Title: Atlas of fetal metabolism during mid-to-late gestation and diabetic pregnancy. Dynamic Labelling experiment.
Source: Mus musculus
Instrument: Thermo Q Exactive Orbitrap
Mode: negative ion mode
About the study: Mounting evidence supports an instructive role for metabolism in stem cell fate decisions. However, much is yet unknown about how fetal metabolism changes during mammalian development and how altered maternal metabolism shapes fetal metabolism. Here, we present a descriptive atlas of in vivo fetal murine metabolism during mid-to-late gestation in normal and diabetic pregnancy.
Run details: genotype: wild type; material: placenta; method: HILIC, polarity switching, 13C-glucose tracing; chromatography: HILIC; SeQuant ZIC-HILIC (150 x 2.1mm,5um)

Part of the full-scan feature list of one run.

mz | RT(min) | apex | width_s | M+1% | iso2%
102.0626 | 3.83 | 2.9e4 | 141 | - | -
185.0916 | 3.83 | 1.9e4 | 22 | - | -
132.8662 | 3.83 | 1.6e4 | 42 | - | -
122.0312 | 3.83 | 1.2e4 | 45 | - | -
168.0648 | 3.83 | 1.0e4 | 22 | - | -
215.1022 | 3.83 | 9.8e3 | 16 | - | -
415.1816 | 3.88 | 1.8e4 | 13 | - | -
231.0221 | 3.88 | 1.8e4 | 26 | - | -
182.9217 | 3.88 | 1.3e4 | 19 | - | -
144.0550 | 3.88 | 9.4e3 | 19 | - | -
156.1013 | 3.93 | 2.0e5 | 35 | 9 | -
173.0074 | 3.93 | 7.3e4 | 16 | - | -
265.0429 | 3.93 | 7.1e4 | 26 | - | -
220.0915 | 3.93 | 4.1e4 | 32 | - | -
245.0377 | 3.93 | 2.9e4 | 16 | - | -
305.0352 | 3.93 | 2.7e4 | 22 | - | -
224.0114 | 3.93 | 1.6e4 | 42 | - | -
262.8705 | 3.93 | 1.3e4 | 22 | - | -
371.0064 | 3.93 | 1.2e4 | 13 | - | -
237.0902 | 3.93 | 1.1e4 | 16 | - | -
239.0636 | 3.93 | 1.1e4 | 16 | - | -
114.9566 | 3.93 | 1.0e4 | 19 | - | -
279.0375 | 3.98 | 1.6e5 | 26 | 11 | 33
296.0985 | 3.98 | 4.7e4 | 46 | - | -
196.0711 | 3.98 | 4.6e4 | 49 | - | -
110.0344 | 3.98 | 3.5e4 | 51 | - | -
190.0082 | 3.98 | 2.5e4 | 32 | - | -
200.0550 | 3.98 | 2.4e4 | 26 | - | -
322.1127 | 3.98 | 1.9e4 | 29 | - | -
176.9901 | 3.98 | 1.8e4 | 16 | - | -
231.0971 | 3.98 | 1.4e4 | 26 | - | -
265.1181 | 3.98 | 1.1e4 | 19 | - | -
223.1073 | 3.98 | 8.2e3 | 22 | - | -
195.0429 | 4.04 | 7.6e4 | 19 | - | -
189.0865 | 4.04 | 3.4e4 | 22 | - | -
110.0231 | 4.04 | 3.2e4 | 180 | - | -
135.0646 | 4.04 | 2.6e4 | 32 | - | -
213.1844 | 4.04 | 2.4e4 | 145 | - | -
176.0548 | 4.04 | 2.4e4 | 29 | - | -
267.0585 | 4.04 | 2.4e4 | 19 | - | -
201.1118 | 4.04 | 1.7e4 | 29 | - | -
316.1749 | 4.04 | 1.6e4 | 29 | - | -
178.9323 | 4.04 | 1.3e4 | 42 | - | -
205.1582 | 4.04 | 1.1e4 | 48 | - | -
199.0708 | 4.04 | 1.1e4 | 19 | - | -
162.9588 | 4.09 | 1.6e5 | 20 | - | -
245.0765 | 4.09 | 1.5e5 | 26 | - | -
197.0041 | 4.09 | 8.3e4 | 20 | - | -
262.9761 | 4.09 | 4.8e4 | 16 | - | -
253.0486 | 4.09 | 4.3e4 | 26 | - | -
302.9684 | 4.09 | 3.8e4 | 16 | - | -
236.9967 | 4.09 | 3.3e4 | 16 | - | -
206.0045 | 4.09 | 3.2e4 | 16 | - | -
140.9846 | 4.09 | 2.8e4 | 63 | - | -
208.0188 | 4.09 | 2.6e4 | 23 | - | -
447.2074 | 4.09 | 2.3e4 | 29 | - | -
174.0392 | 4.09 | 2.3e4 | 29 | - | -
134.0216 | 4.09 | 2.2e4 | 23 | - | -
278.9499 | 4.09 | 1.9e4 | 16 | - | -
411.1248 | 4.09 | 1.9e4 | 29 | - | -
210.0427 | 4.09 | 1.7e4 | 26 | - | -
209.0527 | 4.09 | 1.4e4 | 22 | - | -
153.0287 | 4.09 | 1.4e4 | 22 | - | -
214.9702 | 4.09 | 1.4e4 | 20 | - | -
194.9044 | 4.09 | 1.3e4 | 16 | - | -
144.0286 | 4.15 | 6.3e4 | 26 | - | -
198.1119 | 4.15 | 5.7e4 | 29 | - | -
126.0180 | 4.15 | 5.3e4 | 26 | - | -
136.0265 | 4.15 | 4.2e4 | 23 | - | -
390.1136 | 4.15 | 3.4e4 | 16 | - | -
172.9855 | 4.15 | 3.3e4 | 26 | - | -
82.0283 | 4.15 | 3.2e4 | 45 | - | -
91.0385 | 4.15 | 3.0e4 | 23 | - | -
182.0113 | 4.15 | 2.5e4 | 16 | - | -
166.0587 | 4.15 | 2.4e4 | 115 | - | -
283.1626 | 4.15 | 2.2e4 | 20 | - | -
318.0804 | 4.15 | 2.1e4 | 20 | - | -
139.0496 | 4.15 | 1.8e4 | 48 | - | -
295.9726 | 4.15 | 1.8e4 | 32 | - | -
413.1654 | 4.15 | 1.2e4 | 16 | - | -
186.0760 | 4.15 | 1.2e4 | 16 | - | -
273.9906 | 4.15 | 1.2e4 | 16 | - | -
184.0601 | 4.15 | 9.9e3 | 26 | - | -
404.1289 | 4.20 | 9.5e4 | 16 | - | -
168.0261 | 4.20 | 9.5e4 | 26 | - | -
204.9117 | 4.20 | 9.0e4 | 98 | - | -
150.0156 | 4.20 | 8.7e4 | 42 | - | -
313.1366 | 4.20 | 4.5e4 | 16 | - | -
343.1103 | 4.20 | 4.5e4 | 13 | - | -
437.0720 | 4.20 | 4.3e4 | 33 | - | -
142.9903 | 4.20 | 4.1e4 | 13 | - | -
137.0226 | 4.20 | 3.2e4 | 20 | - | -
455.0822 | 4.20 | 3.0e4 | 67 | - | -
329.0950 | 4.20 | 2.4e4 | 16 | - | -
281.0531 | 4.20 | 2.3e4 | 19 | - | -
255.9802 | 4.20 | 2.2e4 | 32 | - | -
135.0240 | 4.20 | 1.8e4 | 16 | - | -
169.0600 | 4.20 | 1.2e4 | 23 | - | -
229.0703 | 4.20 | 1.1e4 | 29 | - | -
121.0391 | 4.20 | 1.1e4 | 45 | - | -
133.0643 | 4.20 | 1.1e4 | 42 | - | -
315.0793 | 4.20 | 1.1e4 | 16 | - | -
144.0438 | 4.26 | 2.1e5 | 17 | - | -
187.0708 | 4.26 | 1.9e5 | 32 | 10 | -
74.0232 | 4.26 | 1.8e5 | 32 | - | -
207.0759 | 4.26 | 1.2e5 | 17 | - | -
122.9741 | 4.26 | 7.6e4 | 63 | - | -
104.0337 | 4.26 | 5.0e4 | 26 | - | -
84.0439 | 4.26 | 3.6e4 | 29 | - | -
229.0578 | 4.26 | 3.3e4 | 17 | - | -
176.0006 | 4.26 | 3.2e4 | 16 | - | -
174.0153 | 4.26 | 2.9e4 | 19 | - | -
219.0970 | 4.26 | 2.3e4 | 29 | - | -
359.0246 | 4.26 | 2.0e4 | 29 | - | -
253.1180 | 4.26 | 1.8e4 | 20 | - | -
99.0181 | 4.26 | 1.8e4 | 45 | - | -
134.8930 | 4.26 | 1.7e4 | 39 | - | -
142.0493 | 4.26 | 1.3e4 | 42 | - | -
94.9821 | 4.26 | 1.3e4 | 42 | - | -
126.0545 | 4.26 | 1.3e4 | 42 | - | -
269.1018 | 4.26 | 1.1e4 | 42 | - | -
454.0858 | 4.26 | 1.0e4 | 32 | - | -
125.0592 | 4.26 | 1.0e4 | 35 | - | -
130.0805 | 4.31 | 1.3e5 | 41 | - | -
221.0651 | 4.31 | 1.3e5 | 32 | 10 | -
130.0898 | 4.31 | 9.8e4 | 26 | - | -
203.0657 | 4.31 | 7.9e4 | 35 | - | -
130.0922 | 4.31 | 5.2e4 | 23 | - | -
226.0818 | 4.31 | 4.6e4 | 26 | - | -
225.0535 | 4.31 | 4.3e4 | 23 | - | -
229.0468 | 4.31 | 3.6e4 | 19 | - | -
170.0777 | 4.31 | 3.1e4 | 23 | - | -
324.1645 | 4.31 | 2.5e4 | 26 | - | -
113.0592 | 4.31 | 2.4e4 | 135 | - | -
186.1119 | 4.31 | 2.2e4 | 129 | - | -
418.1813 | 4.31 | 2.2e4 | 60 | - | -
253.0373 | 4.31 | 2.2e4 | 23 | - | -
215.0535 | 4.31 | 1.7e4 | 51 | - | -
417.1775 | 4.31 | 1.7e4 | 20 | - | -
176.0701 | 4.31 | 1.7e4 | 29 | - | -
70.0283 | 4.31 | 1.6e4 | 20 | - | -
239.0582 | 4.31 | 1.6e4 | 45 | - | -
162.0405 | 4.31 | 1.5e4 | 13 | - | -
208.0964 | 4.31 | 1.3e4 | 51 | - | -
146.0381 | 4.31 | 1.3e4 | 20 | - | -
109.9404 | 4.31 | 1.2e4 | 48 | - | -
130.0907 | 4.37 | 1.0e5 | 35 | - | -
161.0438 | 4.37 | 1.0e5 | 26 | - | -
113.0228 | 4.37 | 9.4e4 | 26 | - | -
205.0078 | 4.37 | 7.1e4 | 20 | - | -
158.0806 | 4.37 | 6.1e4 | 38 | - | -
366.1020 | 4.37 | 4.7e4 | 32 | - | -
204.9690 | 4.37 | 3.9e4 | 20 | - | -
130.0936 | 4.37 | 3.2e4 | 29 | - | -
180.0987 | 4.37 | 3.2e4 | 31 | - | -
246.9797 | 4.37 | 3.1e4 | 16 | - | -
288.9905 | 4.37 | 2.7e4 | 13 | - | -
208.9843 | 4.37 | 2.0e4 | 42 | - | -
196.0635 | 4.37 | 1.7e4 | 48 | - | -
97.0279 | 4.37 | 1.6e4 | 48 | - | -
255.1085 | 4.37 | 1.4e4 | 23 | - | -
130.0954 | 4.37 | 1.4e4 | 19 | - | -
220.8857 | 4.37 | 1.3e4 | 23 | - | -
96.9911 | 4.37 | 1.1e4 | 42 | - | -
72.0075 | 4.37 | 1.1e4 | 13 | - | -
299.2576 | 4.37 | 1.1e4 | 23 | - | -
75.0072 | 4.42 | 2.1e5 | 25 | - | -
142.9945 | 4.42 | 9.8e4 | 34 | - | -
224.0888 | 4.42 | 8.1e4 | 31 | - | -
103.0133 | 4.42 | 7.6e4 | 19 | - | -
183.0258 | 4.42 | 6.9e4 | 31 | - | -
286.0894 | 4.42 | 6.5e4 | 34 | - | -
143.0333 | 4.42 | 6.1e4 | 50 | - | -
270.1005 | 4.42 | 3.2e4 | 31 | - | -
404.1652 | 4.42 | 3.2e4 | 41 | - | -
159.0282 | 4.42 | 2.9e4 | 29 | - | -
156.9503 | 4.42 | 2.0e4 | 36 | - | -
123.0048 | 4.42 | 1.9e4 | 19 | - | -
182.9870 | 4.42 | 1.8e4 | 76 | - | -
130.0775 | 4.42 | 1.8e4 | 39 | - | -
131.0340 | 4.42 | 1.6e4 | 45 | - | -
185.9629 | 4.42 | 1.1e4 | 16 | - | -
146.9857 | 4.42 | 1.0e4 | 45 | - | -
294.9918 | 4.47 | 1.4e5 | 19 | - | -
393.0825 | 4.47 | 8.1e4 | 13 | - | -
359.1226 | 4.47 | 4.8e4 | 29 | 28 | -
213.0001 | 4.47 | 3.4e4 | 12 | - | -
293.9958 | 4.47 | 3.2e4 | 19 | - | -
230.0564 | 4.47 | 2.7e4 | 13 | - | -
262.0271 | 4.47 | 2.4e4 | 13 | - | -
122.0344 | 4.47 | 1.5e4 | 45 | - | -
185.0051 | 4.47 | 1.5e4 | 16 | - | -
146.0344 | 4.47 | 1.1e4 | 48 | - | -
99.0072 | 4.53 | 1.5e5 | 25 | - | -
319.0750 | 4.53 | 1.5e5 | 12 | - | -
342.1210 | 4.53 | 1.1e5 | 16 | - | -
188.0344 | 4.53 | 7.2e4 | 25 | - | -
180.0319 | 4.53 | 4.5e4 | 50 | - | -
492.1688 | 4.53 | 3.1e4 | 19 | - | -
141.0151 | 4.53 | 2.5e4 | 38 | - | -
